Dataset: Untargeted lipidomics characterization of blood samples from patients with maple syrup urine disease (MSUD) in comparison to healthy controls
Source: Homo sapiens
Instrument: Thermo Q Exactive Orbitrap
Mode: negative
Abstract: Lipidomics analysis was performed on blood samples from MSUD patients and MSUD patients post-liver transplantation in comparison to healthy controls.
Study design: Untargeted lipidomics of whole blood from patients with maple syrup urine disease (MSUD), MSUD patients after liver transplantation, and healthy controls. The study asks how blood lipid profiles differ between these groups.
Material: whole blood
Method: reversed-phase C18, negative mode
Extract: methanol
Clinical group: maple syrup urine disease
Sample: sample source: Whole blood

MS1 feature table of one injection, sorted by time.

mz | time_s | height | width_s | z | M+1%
294.1825 | 3 | 8.0e3 | 3 | - | -
303.1459 | 4 | 7.6e3 | 2 | - | -
288.1467 | 4 | 1.0e4 | 3 | - | -
191.1071 | 4 | 8.4e3 | 6 | - | -
281.1509 | 5 | 1.1e4 | 6 | - | -
148.0757 | 5 | 8.9e3 | 7 | - | -
298.1774 | 5 | 1.2e4 | 7 | - | -
208.9498 | 5 | 1.0e4 | 7 | - | -
268.1206 | 5 | 9.3e3 | 2 | - | -
260.1512 | 5 | 7.7e3 | 3 | - | -
211.0976 | 6 | 9.1e3 | 6 | - | -
213.0881 | 6 | 9.0e3 | 2 | - | -
221.1212 | 6 | 8.4e3 | 4 | - | -
253.1307 | 6 | 8.1e3 | 3 | - | -
329.2489 | 7 | 1.1e4 | 6 | - | -
287.1615 | 7 | 8.7e3 | 5 | - | -
303.1827 | 7 | 8.7e3 | 3 | - | -
260.9633 | 7 | 8.2e3 | 3 | - | -
204.9400 | 7 | 8.2e3 | 2 | - | -
243.1602 | 7 | 8.0e3 | 3 | - | -
387.0268 | 7 | 1.2e4 | 6 | - | -
311.2232 | 7 | 1.0e4 | 4 | - | -
315.1822 | 7 | 9.6e3 | 5 | - | -
271.1195 | 7 | 8.2e3 | 5 | - | -
270.2159 | 7 | 8.1e3 | 2 | - | -
185.1111 | 8 | 8.5e3 | 8 | - | -
155.1067 | 8 | 8.3e3 | 5 | - | -
162.0480 | 8 | 8.2e3 | 2 | - | -
303.1460 | 9 | 1.1e4 | 2 | - | -
229.1444 | 9 | 1.1e4 | 6 | - | -
153.0911 | 9 | 1.1e4 | 6 | - | -
133.0589 | 9 | 9.7e3 | 5 | - | -
239.1040 | 9 | 9.2e3 | 3 | - | -
255.2470 | 9 | 1.1e4 | 5 | - | -
242.1046 | 9 | 1.1e4 | 5 | - | -
315.1931 | 9 | 9.7e3 | 5 | - | -
311.2958 | 9 | 9.4e3 | 7 | - | -
286.1665 | 9 | 8.9e3 | 2 | - | -
168.0851 | 9 | 6.6e3 | 2 | - | -
286.9348 | 15 | 1.4e5 | 5 | - | -
444.0334 | 15 | 1.2e5 | 10 | - | -
368.8935 | 16 | 1.7e5 | 5 | - | -
156.9825 | 16 | 1.6e5 | 7 | - | -
396.9092 | 16 | 1.4e5 | 7 | - | -
232.9207 | 16 | 1.4e5 | 6 | - | -
382.9563 | 16 | 1.3e5 | 5 | - | -
308.9771 | 16 | 1.0e5 | 7 | - | -
414.8991 | 16 | 1.0e5 | 6 | - | -
411.9076 | 16 | 9.1e4 | 6 | - | -
552.8963 | 17 | 1.8e5 | 5 | - | -
924.7533 | 17 | 1.8e5 | 4 | - | -
656.8632 | 17 | 1.7e5 | 5 | - | -
608.8345 | 17 | 1.7e5 | 5 | - | -
984.7913 | 17 | 1.7e5 | 4 | - | -
574.9118 | 17 | 1.7e5 | 6 | - | -
638.8900 | 17 | 1.7e5 | 5 | - | -
732.8774 | 17 | 1.6e5 | 5 | - | -
998.7671 | 17 | 1.6e5 | 5 | - | -
892.8868 | 17 | 1.6e5 | 5 | - | -
512.8773 | 17 | 1.5e5 | 6 | - | -
624.8074 | 17 | 1.5e5 | 5 | - | -
536.9216 | 17 | 1.4e5 | 5 | - | -
482.8445 | 17 | 1.4e5 | 5 | - | -
430.8558 | 17 | 1.4e5 | 5 | - | -
332.8780 | 17 | 1.3e5 | 6 | - | -
698.9310 | 17 | 1.3e5 | 6 | - | -
384.8673 | 17 | 1.2e5 | 7 | - | -
672.8867 | 17 | 1.1e5 | 5 | - | -
528.8503 | 17 | 1.1e5 | 5 | - | -
528.8324 | 17 | 1.0e5 | 6 | - | -
626.8308 | 17 | 1.0e5 | 5 | - | -
332.8959 | 17 | 9.9e4 | 5 | - | -
414.8812 | 17 | 8.5e4 | 5 | - | -
502.9757 | 17 | 8.3e4 | 5 | - | -
590.8328 | 19 | 1.8e5 | 4 | - | -
454.9185 | 19 | 1.8e5 | 5 | - | -
322.9554 | 19 | 1.5e5 | 6 | - | -
616.8873 | 19 | 1.5e5 | 4 | - | -
518.9096 | 19 | 1.4e5 | 6 | - | -
550.8771 | 19 | 1.4e5 | 6 | - | -
278.9291 | 19 | 1.3e5 | 5 | - | -
600.9527 | 19 | 1.1e5 | 5 | - | -
534.8836 | 19 | 1.1e5 | 5 | - | -
452.9544 | 19 | 1.1e5 | 4 | - | -
227.1009 | 20 | 1.2e5 | 9 | - | -
127.0000 | 20 | 9.8e4 | 8 | - | -
149.0709 | 21 | 1.5e5 | 41 | - | -
211.1083 | 21 | 1.5e5 | 48 | - | -
190.0978 | 21 | 1.4e5 | 14 | - | -
144.0443 | 21 | 1.4e5 | 5 | - | -
151.0866 | 21 | 1.2e5 | 44 | - | -
127.0864 | 21 | 1.2e5 | 46 | - | -
132.0554 | 21 | 1.2e5 | 17 | - | -
197.0925 | 21 | 1.1e5 | 48 | - | -
167.0816 | 21 | 1.1e5 | 41 | - | -
176.0820 | 21 | 1.1e5 | 41 | - | -
166.0976 | 21 | 1.0e5 | 12 | - | -
163.0867 | 21 | 1.0e5 | 39 | - | -
230.1395 | 21 | 1.0e5 | 62 | - | -
140.0705 | 21 | 9.9e4 | 49 | - | -
183.1131 | 21 | 8.9e4 | 44 | - | -
494.9568 | 21 | 8.9e4 | 5 | - | -
269.1508 | 21 | 8.7e4 | 7 | - | -
938.5002 | 21 | 8.6e4 | 3 | - | -
192.1135 | 21 | 8.1e4 | 4 | - | -
169.0973 | 21 | 7.8e4 | 39 | - | -
171.0666 | 21 | 7.7e4 | 12 | - | -
130.0398 | 21 | 7.6e4 | 13 | - | -
204.1137 | 21 | 7.2e4 | 14 | - | -
212.1036 | 21 | 7.1e4 | 40 | - | -
166.0864 | 21 | 7.0e4 | 13 | - | -
154.0863 | 21 | 6.5e4 | 13 | - | -
478.9830 | 21 | 6.4e4 | 3 | - | -
159.0666 | 21 | 6.3e4 | 12 | - | -
209.1290 | 21 | 6.2e4 | 40 | - | -
202.0980 | 21 | 6.2e4 | 7 | - | -
248.1404 | 21 | 6.0e4 | 10 | - | -
206.0929 | 21 | 5.4e4 | 13 | - | -
164.0819 | 22 | 1.8e5 | 44 | - | -
136.0391 | 22 | 1.1e5 | 5 | - | -
181.0974 | 22 | 8.1e4 | 46 | - | -
155.0815 | 22 | 8.0e4 | 45 | - | -
217.1090 | 22 | 8.0e4 | 12 | - | -
283.0287 | 22 | 6.4e4 | 9 | - | -
138.0548 | 22 | 5.7e4 | 44 | - | -
208.1086 | 22 | 4.7e4 | 12 | - | -
182.0927 | 22 | 4.5e4 | 37 | - | -
381.0059 | 22 | 3.5e4 | 5 | - | -
144.0556 | 22 | 3.4e4 | 11 | - | -
205.1089 | 22 | 7.2e4 | 38 | - | -
188.0822 | 22 | 4.0e4 | 38 | - | -
229.0115 | 22 | 3.4e4 | 7 | - | -
305.5707 | 22 | 3.4e4 | 5 | - | -
135.0551 | 22 | 2.9e4 | 43 | - | -
209.0927 | 22 | 2.9e4 | 12 | - | -
228.1238 | 22 | 2.4e4 | 38 | - | -
125.0707 | 23 | 8.7e4 | 44 | - | -
367.1586 | 23 | 5.9e4 | 3 | - | -
243.1245 | 23 | 3.9e4 | 10 | - | -
183.0767 | 23 | 3.3e4 | 46 | - | -
241.1192 | 23 | 2.9e4 | 47 | - | -
360.9711 | 23 | 2.2e4 | 6 | - | -
239.1399 | 23 | 2.2e4 | 42 | - | -
150.0550 | 23 | 2.1e4 | 56 | - | -
222.0770 | 23 | 1.9e4 | 3 | - | -
216.0275 | 23 | 1.8e4 | 3 | - | -
144.0654 | 23 | 6.0e4 | 46 | - | -
173.1034 | 23 | 2.8e4 | 8 | - | -
267.1143 | 23 | 2.8e4 | 4 | - | -
385.9995 | 23 | 2.1e4 | 5 | - | -
314.9803 | 23 | 1.9e4 | 4 | - | -
143.1065 | 24 | 9.3e4 | 10 | - | -
478.1985 | 24 | 9.0e4 | 3 | 1 | 33
329.1146 | 24 | 3.3e4 | 3 | - | -
346.9933 | 24 | 2.7e4 | 14 | - | -
421.2234 | 24 | 3.4e4 | 3 | - | -
343.1303 | 24 | 2.1e4 | 5 | - | -
146.0811 | 24 | 2.1e4 | 42 | - | -
299.1402 | 25 | 3.2e4 | 4 | - | -
351.2179 | 25 | 2.0e4 | 12 | - | -
315.1354 | 25 | 1.8e4 | 4 | - | -
130.0497 | 25 | 1.6e4 | 47 | - | -
133.0508 | 25 | 1.6e4 | 32 | - | -
181.0710 | 25 | 1.4e4 | 3 | - | -
271.1090 | 25 | 7.7e4 | 5 | - | -
126.0547 | 25 | 3.4e4 | 46 | - | -
176.9801 | 25 | 2.3e4 | 12 | - | -
142.0498 | 25 | 2.2e4 | 53 | - | -
158.0812 | 25 | 2.0e4 | 48 | - | -
339.1450 | 25 | 1.9e4 | 3 | - | -
160.0605 | 25 | 1.5e4 | 44 | - | -
273.1352 | 25 | 1.5e4 | 9 | - | -
161.0823 | 25 | 1.4e4 | 38 | - | -
253.0984 | 25 | 3.8e4 | 4 | - | -
195.0503 | 25 | 2.0e4 | 14 | - | -
391.2858 | 25 | 2.0e4 | 6 | - | -
134.0459 | 25 | 1.8e4 | 19 | - | -
201.0211 | 25 | 1.5e4 | 6 | - | -
231.0890 | 25 | 1.4e4 | 11 | - | -
215.1285 | 25 | 1.2e4 | 10 | - | -
216.1139 | 26 | 1.0e4 | 7 | - | -
167.1067 | 26 | 2.4e4 | 8 | - | -
269.0879 | 26 | 2.1e4 | 8 | - | -
162.0550 | 27 | 1.2e5 | 6 | - | -
354.0616 | 27 | 4.5e4 | 20 | - | -
151.0389 | 27 | 2.6e4 | 122 | - | -
293.2125 | 27 | 1.0e4 | 10 | - | -
241.1556 | 27 | 1.0e4 | 3 | - | -
327.2543 | 27 | 1.0e4 | 6 | - | -
278.1511 | 27 | 9.5e3 | 6 | - | -
369.1744 | 28 | 5.2e4 | 6 | 1 | 22
301.1209 | 28 | 1.5e4 | 5 | - | -
234.0642 | 28 | 1.5e4 | 6 | - | -
333.2074 | 28 | 1.4e4 | 5 | - | -
198.0878 | 28 | 1.3e4 | 43 | - | -
305.1616 | 28 | 8.6e3 | 4 | - | -
160.0506 | 28 | 1.9e4 | 37 | - | -
160.0870 | 28 | 1.0e4 | 30 | - | -
294.1462 | 28 | 1.0e4 | 7 | - | -
279.1463 | 28 | 9.0e3 | 4 | - | -
293.1760 | 29 | 1.8e4 | 5 | - | -
347.0585 | 29 | 1.3e4 | 7 | - | -
329.2488 | 29 | 8.8e3 | 3 | - | -
271.1665 | 29 | 1.1e4 | 6 | - | -
338.0667 | 29 | 9.0e3 | 8 | - | -
149.0472 | 30 | 3.2e4 | 6 | - | -
308.1618 | 30 | 1.3e4 | 41 | - | -
309.2073 | 30 | 1.3e4 | 7 | - | -
165.0547 | 30 | 1.2e4 | 7 | - | -
174.0766 | 30 | 9.4e3 | 30 | - | -
174.1127 | 30 | 8.7e3 | 6 | - | -
132.8666 | 30 | 1.5e4 | 10 | - | -
217.0294 | 30 | 1.4e4 | 9 | - | -
228.1603 | 30 | 1.1e4 | 24 | - | -
255.2466 | 30 | 1.0e4 | 8 | - | -
204.9400 | 30 | 9.7e3 | 7 | - | -
226.1446 | 30 | 8.9e3 | 5 | - | -
142.0398 | 30 | 7.4e3 | 6 | - | -
198.0959 | 31 | 8.9e3 | 7 | - | -
152.0899 | 31 | 8.3e3 | 3 | - | -
156.0656 | 31 | 2.5e4 | 45 | - | -
169.1224 | 31 | 1.9e4 | 9 | - | -
156.1020 | 31 | 1.4e4 | 48 | - | -
212.1115 | 31 | 1.2e4 | 35 | - | -
165.0740 | 31 | 1.2e4 | 5 | - | -
643.2777 | 31 | 1.1e4 | 3 | - | -
288.1819 | 31 | 1.1e4 | 4 | - | -
149.0345 | 31 | 8.8e3 | 5 | - | -
126.0740 | 31 | 8.5e3 | 7 | - | -
673.1873 | 32 | 7.1e4 | 5 | 1 | 43
239.1288 | 32 | 1.1e4 | 11 | - | -
193.1228 | 32 | 1.1e4 | 5 | - | -
286.1663 | 32 | 1.1e4 | 14 | - | -
209.1039 | 32 | 9.8e3 | 4 | - | -
140.0453 | 32 | 7.9e3 | 8 | - | -
225.1356 | 32 | 7.3e3 | 11 | - | -
158.0713 | 32 | 1.3e4 | 37 | - | -
206.1294 | 32 | 1.3e4 | 37 | - | -
197.0309 | 32 | 1.2e4 | 10 | - | -
265.1307 | 32 | 7.7e3 | 6 | - | -
241.5738 | 33 | 1.5e4 | 8 | - | -
327.1353 | 33 | 2.9e4 | 7 | - | -
160.8917 | 33 | 1.9e4 | 37 | - | -
201.0613 | 33 | 8.8e3 | 2 | - | -
142.9237 | 33 | 7.7e3 | 8 | - | -
172.1415 | 33 | 7.4e3 | 7 | - | -
318.9801 | 33 | 4.5e4 | 4 | - | -
362.9701 | 33 | 2.3e4 | 4 | - | -
278.9291 | 33 | 1.0e4 | 14 | - | -
376.9063 | 33 | 8.3e3 | 3 | - | -
483.1520 | 34 | 3.2e4 | 9 | 1 | 29
154.1056 | 34 | 1.4e4 | 43 | - | -
717.3148 | 34 | 1.1e4 | 3 | - | -
161.8930 | 34 | 1.1e4 | 33 | - | -
247.0723 | 34 | 1.0e4 | 5 | - | -
128.0897 | 34 | 1.0e4 | 8 | - | -
195.1384 | 34 | 9.6e3 | 6 | - | -
130.0578 | 34 | 7.6e3 | 5 | - | -
366.2321 | 34 | 8.8e4 | 6 | 1 | 20
448.3072 | 34 | 8.0e4 | 4 | 1 | 35
157.0608 | 34 | 2.2e4 | 55 | - | -
191.1013 | 34 | 8.9e3 | 10 | - | -
163.0503 | 34 | 8.6e3 | 2 | - | -
315.1929 | 34 | 7.7e3 | 2 | - | -
241.0721 | 35 | 5.9e4 | 10 | - | -
158.8921 | 35 | 1.0e4 | 34 | - | -
292.1956 | 35 | 9.8e3 | 3 | - | -
341.1091 | 35 | 6.9e3 | 3 | - | -
226.1445 | 35 | 9.7e3 | 9 | - | -
243.1601 | 35 | 9.2e3 | 6 | - | -
221.1212 | 35 | 8.9e3 | 6 | - | -
281.1509 | 35 | 7.5e3 | 5 | - | -
335.2231 | 36 | 1.3e4 | 9 | - | -
159.0554 | 36 | 7.3e3 | 2 | - | -
391.2858 | 36 | 2.1e4 | 5 | - | -
148.0756 | 36 | 9.3e3 | 9 | - | -
181.0862 | 36 | 9.0e3 | 6 | - | -
235.1450 | 37 | 9.9e3 | 7 | - | -
286.2027 | 37 | 2.0e4 | 7 | - | -
226.1809 | 37 | 1.5e4 | 6 | - | -
288.1819 | 37 | 1.0e4 | 43 | - | -
267.1351 | 37 | 1.0e4 | 9 | - | -
167.0453 | 37 | 7.0e3 | 4 | - | -
664.1636 | 38 | 1.4e4 | 9 | - | -
162.0480 | 38 | 9.6e3 | 16 | - | -
197.0817 | 38 | 8.0e3 | 6 | - | -
202.0287 | 38 | 3.8e4 | 8 | - | -
449.1503 | 38 | 2.6e4 | 6 | - | -
156.8938 | 38 | 1.5e4 | 39 | - | -
255.2469 | 38 | 9.8e3 | 6 | - | -
271.1194 | 38 | 9.6e3 | 5 | - | -
498.2897 | 38 | 9.5e3 | 4 | - | -
253.1558 | 38 | 9.3e3 | 10 | - | -
133.0129 | 38 | 9.1e3 | 16 | - | -
204.9399 | 38 | 8.7e3 | 6 | - | -
280.1667 | 38 | 8.7e3 | 23 | - | -
220.9956 | 38 | 8.1e3 | 5 | - | -
279.1462 | 38 | 7.6e3 | 2 | - | -
129.0180 | 38 | 7.1e3 | 4 | - | -
208.0974 | 39 | 1.6e4 | 9 | - | -
291.1464 | 39 | 9.8e3 | 17 | - | -
213.0769 | 39 | 9.2e3 | 12 | - | -
416.3101 | 39 | 8.2e3 | 7 | - | -
270.2158 | 39 | 8.1e3 | 8 | - | -
174.1127 | 39 | 9.5e3 | 10 | - | -
215.1285 | 39 | 9.3e3 | 11 | - | -
216.0885 | 40 | 9.0e3 | 4 | - | -
210.1132 | 40 | 8.4e3 | 5 | - | -
303.1459 | 40 | 7.3e3 | 3 | - | -
724.1845 | 40 | 2.0e4 | 14 | - | -
449.3103 | 40 | 1.3e4 | 4 | - | -
327.1929 | 40 | 7.8e3 | 8 | - | -
173.0711 | 41 | 9.1e3 | 16 | - | -
133.0758 | 41 | 7.3e3 | 3 | - | -
296.1617 | 41 | 1.6e4 | 35 | - | -
251.1513 | 41 | 1.3e4 | 21 | - | -
167.1180 | 41 | 1.1e4 | 39 | - | -
174.9331 | 41 | 6.3e3 | 5 | - | -
154.0499 | 42 | 1.8e4 | 47 | - | -
142.0861 | 42 | 1.2e4 | 47 | - | -
200.0928 | 42 | 1.1e4 | 40 | - | -
230.1043 | 42 | 1.1e4 | 33 | - | -
315.1820 | 42 | 1.0e4 | 13 | - | -
205.1228 | 42 | 9.5e3 | 6 | - | -
219.1136 | 42 | 9.2e3 | 16 | - | -
281.1509 | 42 | 8.6e3 | 2 | - | -
212.1401 | 42 | 7.3e3 | 4 | - | -
306.2521 | 42 | 6.7e3 | 3 | - | -
152.0454 | 42 | 1.6e4 | 33 | - | -
149.0345 | 42 | 8.9e3 | 10 | - | -
255.1243 | 42 | 7.8e3 | 3 | - | -
181.0862 | 42 | 7.1e3 | 2 | - | -
171.1130 | 42 | 1.9e4 | 43 | - | -
254.1510 | 42 | 1.3e4 | 24 | - | -
125.0343 | 42 | 1.2e4 | 35 | - | -
214.1890 | 42 | 1.1e4 | 11 | - | -
294.1462 | 42 | 1.1e4 | 19 | - | -
181.0610 | 42 | 1.1e4 | 42 | - | -
282.1460 | 42 | 1.1e4 | 28 | - | -
315.1931 | 42 | 1.0e4 | 5 | - | -
188.1285 | 42 | 9.8e3 | 18 | - | -
177.0854 | 42 | 8.9e3 | 5 | - | -
136.0755 | 42 | 6.9e3 | 3 | - | -
172.0970 | 43 | 2.3e4 | 46 | - | -
159.8929 | 43 | 1.6e4 | 41 | - | -
188.0921 | 43 | 1.5e4 | 43 | - | -
241.1556 | 43 | 1.2e4 | 31 | - | -
278.1511 | 43 | 1.1e4 | 24 | - | -
133.0588 | 43 | 8.1e3 | 4 | - | -
262.9553 | 43 | 7.5e3 | 6 | - | -
414.2944 | 43 | 7.8e3 | 14 | - | -
253.1195 | 43 | 6.9e3 | 4 | - | -
249.0835 | 44 | 1.1e4 | 8 | - | -
251.1402 | 44 | 1.1e4 | 11 | - | -
198.0959 | 44 | 9.5e3 | 22 | - | -
725.1868 | 44 | 8.6e3 | 8 | - | -
238.1560 | 44 | 1.6e4 | 28 | - | -
271.1193 | 44 | 7.0e3 | 4 | - | -
239.2015 | 44 | 8.6e3 | 3 | - | -
249.0776 | 45 | 2.5e4 | 9 | - | -
224.1038 | 45 | 1.6e4 | 36 | - | -
140.0453 | 45 | 9.6e3 | 13 | - | -
224.0276 | 45 | 8.3e3 | 3 | - | -
250.1449 | 45 | 8.3e3 | 5 | - | -
212.0933 | 45 | 7.6e3 | 6 | - | -
134.8934 | 45 | 1.1e5 | 38 | - | -
267.1141 | 45 | 1.1e5 | 10 | 1 | 15
162.8924 | 45 | 2.5e4 | 43 | - | -
175.0868 | 45 | 1.6e4 | 38 | - | -
223.1197 | 45 | 1.3e4 | 30 | - | -
164.8945 | 45 | 1.2e4 | 34 | - | -
155.0452 | 45 | 1.2e4 | 37 | - | -
156.0768 | 45 | 1.1e4 | 40 | - | -
256.1203 | 45 | 1.1e4 | 31 | - | -
167.0704 | 45 | 1.1e4 | 21 | - | -
201.0613 | 45 | 9.8e3 | 12 | - | -
201.0174 | 45 | 9.7e3 | 16 | - | -
221.1212 | 45 | 9.5e3 | 7 | - | -
197.0819 | 45 | 7.9e3 | 4 | - | -
283.1106 | 46 | 2.2e4 | 8 | - | -
128.0897 | 46 | 1.1e4 | 19 | - | -
190.0615 | 46 | 9.4e3 | 18 | - | -
497.1677 | 47 | 1.6e5 | 15 | 1 | 29
260.1405 | 47 | 1.1e4 | 31 | - | -
231.0879 | 47 | 1.1e4 | 33 | - | -
142.0399 | 47 | 1.1e4 | 12 | - | -
270.1361 | 47 | 1.0e4 | 15 | - | -
174.1127 | 47 | 1.0e4 | 6 | - | -
327.2543 | 47 | 9.3e3 | 5 | - | -
152.0899 | 47 | 8.9e3 | 24 | - | -
369.0219 | 47 | 8.8e3 | 19 | - | -
181.1087 | 47 | 8.0e3 | 5 | - | -
221.0928 | 47 | 7.4e3 | 4 | - | -
447.1346 | 47 | 8.4e4 | 5 | 1 | 23
310.1775 | 47 | 1.3e4 | 39 | - | -
198.0775 | 47 | 1.3e4 | 36 | - | -
243.1601 | 47 | 9.6e3 | 10 | - | -
159.0765 | 47 | 9.4e3 | 15 | - | -
126.0740 | 47 | 9.4e3 | 14 | - | -
339.9924 | 47 | 6.6e3 | 4 | - | -
